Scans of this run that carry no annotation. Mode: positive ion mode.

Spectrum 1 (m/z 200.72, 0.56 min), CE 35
peaks <- data.frame(mass_to_charge = c(131.07),
  rel = c(9999))

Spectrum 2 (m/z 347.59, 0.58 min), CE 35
peaks <- data.frame(mass_to_charge = c(135.18, 289.44),
  rel = c(9999, 4157))

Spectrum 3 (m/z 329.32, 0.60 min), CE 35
peaks <- data.frame(mass_to_charge = c(301.38, 311.34, 329.11),
  rel = c(460, 9999, 5976))

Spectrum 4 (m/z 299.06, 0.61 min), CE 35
peaks <- data.frame(mass_to_charge = c(255.01, 281.17, 283.13),
  rel = c(2278, 6791, 9999))

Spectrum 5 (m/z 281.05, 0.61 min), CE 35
peaks <- data.frame(mass_to_charge = c(249.11, 265.05, 266.12),
  rel = c(821, 9999, 308))

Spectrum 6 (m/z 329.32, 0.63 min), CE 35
peaks <- data.frame(mass_to_charge = c(312.27),
  rel = c(9999))

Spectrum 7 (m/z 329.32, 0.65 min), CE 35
peaks <- data.frame(mass_to_charge = c(311.26, 329.34),
  rel = c(9999, 5414))

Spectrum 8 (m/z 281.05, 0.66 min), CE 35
peaks <- data.frame(mass_to_charge = c(249.15, 265.08, 266.11, 267.09),
  rel = c(473, 9999, 594, 450))

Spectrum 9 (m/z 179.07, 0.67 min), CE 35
peaks <- data.frame(mass_to_charge = c(78.95, 81.00, 106.97, 133.11, 151.18, 161.15, 179.23),
  rel = c(5141, 1772, 7919, 4428, 2473, 9999, 605))

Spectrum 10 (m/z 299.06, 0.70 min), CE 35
peaks <- data.frame(mass_to_charge = c(145.08, 189.19, 223.19, 239.31, 281.37, 283.24, 299.20),
  rel = c(2676, 1575, 6557, 2954, 9999, 3603, 4465))

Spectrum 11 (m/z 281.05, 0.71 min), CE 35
peaks <- data.frame(mass_to_charge = c(249.14, 265.06),
  rel = c(602, 9999))

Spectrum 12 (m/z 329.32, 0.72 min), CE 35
peaks <- data.frame(mass_to_charge = c(202.05, 215.23, 218.23, 312.47),
  rel = c(3159, 9999, 5429, 7294))

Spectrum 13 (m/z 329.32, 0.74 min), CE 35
peaks <- data.frame(mass_to_charge = c(248.20, 311.26, 311.90, 313.56, 329.11),
  rel = c(327, 9999, 358, 837, 3767))

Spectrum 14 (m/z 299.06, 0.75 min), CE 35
peaks <- data.frame(mass_to_charge = c(281.21),
  rel = c(9999))

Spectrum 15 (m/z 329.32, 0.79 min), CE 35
peaks <- data.frame(mass_to_charge = c(127.17, 311.38, 329.07),
  rel = c(580, 9999, 947))

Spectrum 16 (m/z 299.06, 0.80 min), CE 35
peaks <- data.frame(mass_to_charge = c(242.29, 281.20, 283.22, 299.05),
  rel = c(1261, 2817, 9999, 871))

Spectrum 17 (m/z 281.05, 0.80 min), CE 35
peaks <- data.frame(mass_to_charge = c(249.08, 265.10, 266.13, 267.10),
  rel = c(537, 9999, 635, 400))

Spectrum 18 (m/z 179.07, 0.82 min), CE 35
peaks <- data.frame(mass_to_charge = c(79.02, 107.04, 133.09, 150.99, 161.11),
  rel = c(1783, 9999, 2744, 3847, 6469))

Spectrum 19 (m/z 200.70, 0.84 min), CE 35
peaks <- data.frame(mass_to_charge = c(149.75),
  rel = c(9999))

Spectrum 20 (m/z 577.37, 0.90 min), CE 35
peaks <- data.frame(mass_to_charge = c(220.69),
  rel = c(9999))

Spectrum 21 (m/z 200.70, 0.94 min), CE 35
peaks <- data.frame(mass_to_charge = c(129.26),
  rel = c(9999))

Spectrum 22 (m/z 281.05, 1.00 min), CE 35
peaks <- data.frame(mass_to_charge = c(249.04, 265.15, 266.11),
  rel = c(1401, 9999, 836))

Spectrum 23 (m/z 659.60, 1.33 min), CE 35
peaks <- data.frame(mass_to_charge = c(269.79),
  rel = c(9999))

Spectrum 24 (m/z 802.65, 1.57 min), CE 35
peaks <- data.frame(mass_to_charge = c(331.67),
  rel = c(9999))

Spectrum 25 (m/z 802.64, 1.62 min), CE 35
peaks <- data.frame(mass_to_charge = c(636.07),
  rel = c(9999))

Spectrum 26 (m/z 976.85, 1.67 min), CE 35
peaks <- data.frame(mass_to_charge = c(668.92),
  rel = c(9999))

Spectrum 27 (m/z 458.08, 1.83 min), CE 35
peaks <- data.frame(mass_to_charge = c(431.95),
  rel = c(9999))

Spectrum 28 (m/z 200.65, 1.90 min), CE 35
peaks <- data.frame(mass_to_charge = c(158.97),
  rel = c(9999))

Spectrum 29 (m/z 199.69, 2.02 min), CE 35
peaks <- data.frame(mass_to_charge = c(127.36),
  rel = c(9999))

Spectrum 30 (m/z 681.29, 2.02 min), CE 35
peaks <- data.frame(mass_to_charge = c(525.34),
  rel = c(9999))

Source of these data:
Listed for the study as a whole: Medicago truncatula, blank sample
Instrument: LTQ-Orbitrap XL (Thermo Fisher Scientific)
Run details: treatment: Unlabeled; cultivar: Jemalong A17; organism: Medicago truncatula; tissue: shoot
Dataset: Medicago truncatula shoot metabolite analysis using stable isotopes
